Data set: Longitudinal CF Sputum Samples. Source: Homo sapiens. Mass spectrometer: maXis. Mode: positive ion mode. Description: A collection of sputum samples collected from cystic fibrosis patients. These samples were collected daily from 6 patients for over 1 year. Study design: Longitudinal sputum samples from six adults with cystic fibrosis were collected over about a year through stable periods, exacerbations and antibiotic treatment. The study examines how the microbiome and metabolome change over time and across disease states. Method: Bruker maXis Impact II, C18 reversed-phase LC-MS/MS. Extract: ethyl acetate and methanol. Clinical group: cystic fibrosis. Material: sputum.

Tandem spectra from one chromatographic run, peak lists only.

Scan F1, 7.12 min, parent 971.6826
508.3744, 1.00 / 509.3773, 0.31 / 510.3559, 0.18 / 506.3551, 0.16 / 630.6252, 0.09 / 464.3138, 0.06 / 631.6201, 0.06 / 264.2683, 0.06 / 104.1073, 0.05 / 628.5963, 0.04 / 465.3117, 0.04 / 365.3066, 0.03 / 511.3658, 0.03

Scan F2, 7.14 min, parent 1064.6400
464.3118, 1.00 / 465.3191, 0.31 / 520.5117, 0.18 / 204.0841, 0.13 / 466.3333, 0.07 / 446.3015, 0.06 / 366.1350, 0.05 / 421.2887, 0.04 / 173.0164, 0.04 / 390.2719, 0.04

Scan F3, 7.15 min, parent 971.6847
508.3730, 1.00 / 506.3581, 0.83 / 630.6191, 0.74 / 507.3583, 0.35 / 264.2653, 0.25 / 631.6168, 0.24 / 265.2695, 0.19 / 632.6283, 0.17 / 954.7278, 0.17 / 282.2805, 0.13 / 629.6110, 0.12 / 464.3091, 0.11 / 613.6060, 0.11 / 628.5970, 0.10 / 104.1099, 0.10 / 366.1353, 0.09 / 511.3528, 0.09 / 610.5875, 0.09 / 509.3820, 0.08 / 510.3612, 0.08 / 970.0179, 0.08 / 612.5898, 0.07

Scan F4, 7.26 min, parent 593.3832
382.2690, 1.00 / 200.1381, 0.62 / 268.2250, 0.54 / 544.3408, 0.54 / 260.1935, 0.42 / 495.3513, 0.41 / 147.1092, 0.26 / 174.0763, 0.26 / 211.2069, 0.25 / 459.7583, 0.20 / 545.2982, 0.19 / 467.3542, 0.19 / 450.3309, 0.18 / 545.3508, 0.18 / 319.1348, 0.17 / 141.0931, 0.17 / 285.1501, 0.17 / 590.4369, 0.17 / 354.6653, 0.16 / 273.1509, 0.14 / 319.1629, 0.13 / 228.1362, 0.13

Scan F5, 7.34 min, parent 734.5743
184.0731, 1.00 / 382.2679, 0.32 / 268.2248, 0.22 / 467.3601, 0.12 / 339.2871, 0.11 / 495.3503, 0.10 / 383.2716, 0.09 / 269.2319, 0.08 / 200.1364, 0.07 / 468.3686, 0.07 / 340.2889, 0.07 / 120.0814, 0.06 / 496.3541, 0.06 / 450.3293, 0.06 / 185.0739, 0.06 / 237.1231, 0.06 / 591.5446, 0.05 / 87.0538, 0.04 / 86.0986, 0.04 / 341.2976, 0.04 / 172.0694, 0.04 / 240.2274, 0.03

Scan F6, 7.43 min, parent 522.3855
184.0725, 1.00 / 104.1070, 0.16 / 341.3033, 0.11 / 125.0000, 0.09 / 185.0792, 0.05 / 86.0944, 0.04 / 506.3625, 0.03

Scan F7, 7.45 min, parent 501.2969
461.2640, 1.00 / 341.3012, 0.11 / 361.2737, 0.08 / 443.2486, 0.08 / 462.2644, 0.05 / 195.0043, 0.04 / 362.2761, 0.04

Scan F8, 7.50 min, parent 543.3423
487.2778, 1.00 / 104.1070, 0.29 / 184.0699, 0.10 / 488.2825, 0.09 / 341.2982, 0.07 / 543.3496, 0.06 / 265.2652, 0.06 / 355.3186, 0.05 / 138.0559, 0.04 / 350.2084, 0.04 / 416.2634, 0.04 / 263.1591, 0.04 / 459.7950, 0.04 / 295.1876, 0.04 / 98.0669, 0.04 / 185.0689, 0.04 / 488.9550, 0.03 / 123.0376, 0.03 / 412.2118, 0.03 / 353.2968, 0.03 / 371.2715, 0.03 / 164.9934, 0.03

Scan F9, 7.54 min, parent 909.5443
283.0196, 1.00 / 184.0729, 0.53 / 630.5488, 0.44 / 629.5499, 0.43 / 909.5375, 0.28 / 628.5366, 0.18 / 649.5129, 0.14 / 653.5430, 0.13 / 631.5562, 0.12 / 284.0245, 0.11 / 627.5343, 0.11 / 907.5009, 0.08 / 151.1445, 0.08 / 907.7352, 0.08 / 852.5088, 0.08 / 521.1823, 0.07 / 359.1773, 0.07 / 358.1783, 0.06 / 605.5625, 0.06 / 159.0961, 0.06 / 651.5181, 0.06 / 905.7875, 0.06

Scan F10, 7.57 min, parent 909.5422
283.0188, 1.00 / 184.0732, 0.57 / 629.5505, 0.55 / 909.5432, 0.30 / 630.5570, 0.23 / 628.5373, 0.15 / 906.7430, 0.15 / 631.5552, 0.14 / 358.1797, 0.13 / 653.5458, 0.12 / 649.5221, 0.11 / 572.3634, 0.10 / 185.0741, 0.09 / 907.5234, 0.08 / 203.1812, 0.08 / 287.1413, 0.08 / 772.3677, 0.07 / 650.5234, 0.07 / 651.5331, 0.07 / 550.3823, 0.07 / 508.3386, 0.07 / 521.2606, 0.07

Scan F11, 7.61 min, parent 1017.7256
550.3846, 1.00 / 551.3864, 0.40 / 552.3890, 0.15 / 400.3396, 0.12 / 184.0794, 0.08 / 844.4839, 0.07 / 675.5471, 0.07 / 761.4327, 0.07 / 510.3788, 0.07 / 572.3654, 0.06 / 760.3969, 0.06 / 760.4321, 0.06 / 397.2080, 0.06 / 550.5476, 0.06 / 188.1104, 0.06 / 612.4073, 0.06 / 343.3199, 0.06 / 533.3714, 0.06 / 497.2884, 0.05 / 231.1045, 0.05 / 572.5886, 0.05 / 183.1543, 0.05

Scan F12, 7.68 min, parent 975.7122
510.3889, 1.00 / 508.3746, 0.65 / 511.3932, 0.29 / 509.3764, 0.18 / 630.6196, 0.07 / 104.1068, 0.05 / 631.6218, 0.05 / 512.3992, 0.05 / 264.2718, 0.05 / 466.3291, 0.04 / 632.6342, 0.04

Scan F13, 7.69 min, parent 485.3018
445.2655, 1.00 / 176.9933, 0.20 / 427.2554, 0.11 / 341.2997, 0.09 / 342.3066, 0.05 / 145.9942, 0.04 / 480.2476, 0.04 / 294.3184, 0.04 / 461.2303, 0.04 / 233.1900, 0.04 / 238.1082, 0.03 / 169.0970, 0.03 / 307.2934, 0.03 / 190.9664, 0.03 / 235.2010, 0.03 / 446.2650, 0.03 / 153.1274, 0.03

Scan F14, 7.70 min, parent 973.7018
508.3731, 1.00 / 510.3943, 0.54 / 264.2678, 0.43 / 509.3822, 0.42 / 630.6212, 0.32 / 511.3910, 0.22 / 631.6220, 0.20 / 632.6257, 0.19 / 628.6046, 0.15 / 954.7151, 0.13 / 104.1083, 0.12 / 955.7175, 0.11 / 952.7031, 0.09 / 612.5995, 0.08 / 970.5352, 0.07 / 629.5977, 0.07 / 613.6115, 0.06 / 186.0869, 0.06 / 878.9020, 0.06 / 956.7371, 0.06 / 247.1118, 0.05 / 255.1543, 0.05

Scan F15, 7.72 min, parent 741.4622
184.0729, 1.00 / 279.1712, 0.50 / 603.5322, 0.41 / 604.5364, 0.18 / 120.0801, 0.18 / 601.5229, 0.17 / 469.2089, 0.13 / 320.1075, 0.13 / 339.2864, 0.09 / 605.5468, 0.08 / 338.1151, 0.08 / 308.2917, 0.07 / 602.5162, 0.07 / 280.1710, 0.06 / 466.3288, 0.06 / 470.2074, 0.06 / 191.0450, 0.06 / 599.4989, 0.06 / 267.2647, 0.05 / 249.1702, 0.05 / 192.1818, 0.04 / 273.2560, 0.04

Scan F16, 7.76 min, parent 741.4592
184.0730, 1.00 / 603.5343, 0.54 / 605.5502, 0.23 / 601.5148, 0.22 / 279.1690, 0.21 / 120.0820, 0.11 / 330.2738, 0.09 / 604.5440, 0.08 / 602.5286, 0.07 / 161.1348, 0.07 / 339.2915, 0.07 / 320.1037, 0.07 / 163.1492, 0.06 / 337.2763, 0.06 / 164.0070, 0.06 / 599.4972, 0.05 / 121.0839, 0.05 / 235.1022, 0.05 / 185.0739, 0.05 / 129.1015, 0.05 / 356.1249, 0.05 / 361.2755, 0.05

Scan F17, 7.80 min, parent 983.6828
492.3426, 1.00 / 493.3526, 0.26 / 320.3281, 0.11 / 198.0490, 0.08 / 811.5757, 0.07 / 197.0518, 0.07 / 668.9421, 0.07 / 298.1346, 0.06 / 556.3735, 0.06 / 131.0740, 0.06 / 159.0965, 0.06 / 453.2636, 0.06 / 144.1122, 0.06 / 796.9459, 0.06 / 173.0172, 0.06 / 603.5392, 0.05 / 569.2238, 0.05 / 200.1403, 0.05 / 628.6066, 0.05 / 253.1154, 0.05 / 316.1570, 0.05 / 323.1852, 0.05

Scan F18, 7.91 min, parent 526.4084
312.2876, 1.00 / 255.2315, 0.71 / 184.0741, 0.28 / 313.2912, 0.20 / 102.0922, 0.18 / 104.1070, 0.18 / 526.4110, 0.16 / 133.0845, 0.12 / 123.1180, 0.11 / 283.2632, 0.10 / 524.4171, 0.08 / 341.3027, 0.07 / 267.2643, 0.07 / 185.0761, 0.06 / 314.2910, 0.06 / 338.3055, 0.06 / 327.2037, 0.06 / 272.2576, 0.06 / 256.2368, 0.05 / 134.0514, 0.05 / 121.0979, 0.05 / 342.3112, 0.05

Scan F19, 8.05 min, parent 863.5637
603.5319, 1.00 / 604.5374, 0.49 / 605.5451, 0.37 / 184.0735, 0.35 / 264.2643, 0.18 / 520.5164, 0.16 / 606.5522, 0.11 / 521.5163, 0.11 / 313.2756, 0.06 / 502.5030, 0.05 / 540.5233, 0.05 / 714.3685, 0.05 / 861.6019, 0.05 / 135.1168, 0.04 / 265.2492, 0.04 / 282.2806, 0.04 / 200.1556, 0.04 / 522.5237, 0.04 / 387.2892, 0.04 / 538.3069, 0.04 / 385.2348, 0.04 / 341.3020, 0.03

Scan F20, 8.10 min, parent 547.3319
375.1708, 1.00 / 319.1077, 0.34 / 376.1747, 0.32 / 431.2328, 0.30 / 263.0475, 0.11 / 432.2377, 0.10 / 264.0547, 0.06 / 320.1131, 0.06 / 377.1768, 0.05 / 487.2959, 0.05

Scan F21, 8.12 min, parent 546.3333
375.1710, 1.00 / 319.1075, 0.42 / 431.2334, 0.32 / 376.1754, 0.20 / 263.0444, 0.16 / 320.1122, 0.11 / 487.2964, 0.08 / 432.2451, 0.07 / 184.0729, 0.05

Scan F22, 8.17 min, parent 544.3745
375.1699, 1.00 / 319.1099, 0.31 / 431.2292, 0.21 / 376.1729, 0.13 / 263.0447, 0.12 / 372.3638, 0.09 / 341.3208, 0.08 / 487.2968, 0.07 / 470.3416, 0.06 / 184.0724, 0.06 / 320.1168, 0.06 / 544.3792, 0.05 / 390.3699, 0.05 / 284.2588, 0.04 / 432.2401, 0.04 / 373.3678, 0.04 / 337.1160, 0.04 / 186.0788, 0.03 / 340.3275, 0.03

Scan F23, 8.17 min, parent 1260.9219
774.6340, 1.00 / 772.6205, 0.52 / 775.6428, 0.49 / 184.0724, 0.37 / 773.6288, 0.32 / 776.6474, 0.22 / 770.5976, 0.14 / 627.5314, 0.12 / 771.5971, 0.12 / 788.6062, 0.12 / 786.6016, 0.11 / 790.6139, 0.09 / 630.6218, 0.09 / 972.2069, 0.08 / 784.5670, 0.07 / 184.1241, 0.07 / 754.5679, 0.07 / 760.5978, 0.06 / 792.6844, 0.06 / 166.0462, 0.06 / 773.5876, 0.06 / 591.6152, 0.06

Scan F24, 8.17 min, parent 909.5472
909.5466, 1.00 / 629.5549, 0.53 / 184.0719, 0.48 / 630.5553, 0.46 / 283.0195, 0.40 / 906.7225, 0.25 / 628.5366, 0.21 / 651.5270, 0.20 / 907.5081, 0.18 / 366.1377, 0.17 / 631.5828, 0.16 / 649.5181, 0.15 / 627.5395, 0.12 / 906.4900, 0.12 / 653.5464, 0.11 / 420.2712, 0.11 / 907.7357, 0.10 / 907.4604, 0.09 / 406.2652, 0.08 / 83.0833, 0.08 / 155.0690, 0.08 / 630.8313, 0.08

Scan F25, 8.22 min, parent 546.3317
375.1696, 1.00 / 319.1079, 0.43 / 431.2335, 0.28 / 376.1753, 0.23 / 432.2349, 0.11 / 487.2974, 0.08 / 320.1109, 0.06 / 184.0746, 0.04 / 372.3618, 0.03 / 377.1806, 0.03

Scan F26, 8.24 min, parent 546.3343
375.1713, 1.00 / 319.1086, 0.66 / 376.1730, 0.40 / 431.2286, 0.22 / 263.0440, 0.16 / 487.2972, 0.11 / 432.2310, 0.08 / 320.1082, 0.08 / 293.1712, 0.07 / 141.0886, 0.06 / 488.3060, 0.06 / 544.3683, 0.06 / 337.1135, 0.05 / 343.3316, 0.05 / 292.1607, 0.05 / 162.0618, 0.05 / 140.1401, 0.05 / 184.0709, 0.05 / 86.0954, 0.05 / 360.2348, 0.05 / 251.1366, 0.05 / 278.1468, 0.05

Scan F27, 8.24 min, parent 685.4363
685.4311, 1.00 / 184.0742, 0.31 / 121.0969, 0.11 / 317.1676, 0.11 / 435.3016, 0.10 / 269.1609, 0.09 / 637.3785, 0.09 / 139.0715, 0.09 / 413.2239, 0.09 / 203.0793, 0.08 / 124.9969, 0.08 / 511.2969, 0.08 / 431.2254, 0.08 / 436.2253, 0.08 / 383.2369, 0.08 / 299.2300, 0.08 / 497.2656, 0.08 / 578.2667, 0.07 / 210.1189, 0.07 / 121.0668, 0.07 / 126.0574, 0.07 / 399.2749, 0.07

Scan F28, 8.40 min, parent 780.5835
184.0735, 1.00 / 389.3036, 0.27 / 387.2882, 0.17 / 361.2718, 0.16 / 185.0777, 0.11 / 337.2729, 0.08 / 639.5698, 0.07 / 390.3078, 0.06 / 146.9797, 0.05 / 388.2922, 0.05 / 201.1615, 0.05 / 362.2750, 0.04 / 109.1024, 0.04 / 420.3262, 0.04 / 385.2678, 0.03 / 418.3044, 0.03 / 339.2918, 0.03 / 641.5826, 0.03 / 390.2728, 0.03 / 640.5714, 0.03 / 721.4722, 0.03 / 391.2788, 0.03

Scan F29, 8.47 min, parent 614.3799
264.2679, 1.00 / 138.0546, 0.76 / 520.5040, 0.60 / 204.0845, 0.50 / 168.0664, 0.28 / 366.1496, 0.21 / 502.4970, 0.14 / 265.2728, 0.13 / 144.0663, 0.12 / 282.2771, 0.12 / 111.0831, 0.12 / 521.5103, 0.11 / 170.0576, 0.11 / 186.0714, 0.10 / 184.0707, 0.10 / 147.1151, 0.09 / 241.2008, 0.09 / 503.4980, 0.09 / 359.1591, 0.08 / 538.4927, 0.08 / 237.2188, 0.08 / 367.1419, 0.08

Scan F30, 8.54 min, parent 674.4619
184.0738, 1.00 / 323.1864, 0.92 / 267.1211, 0.69 / 433.1800, 0.27 / 527.2996, 0.24 / 324.1852, 0.24 / 415.1768, 0.20 / 471.2331, 0.19 / 434.1850, 0.15 / 489.2450, 0.13 / 416.1704, 0.12 / 528.3054, 0.08 / 380.2332, 0.08 / 490.2465, 0.07 / 259.1764, 0.07 / 268.1251, 0.07 / 160.1251, 0.07 / 149.0582, 0.06 / 133.1034, 0.06 / 435.1940, 0.06 / 546.3228, 0.06 / 273.1332, 0.05
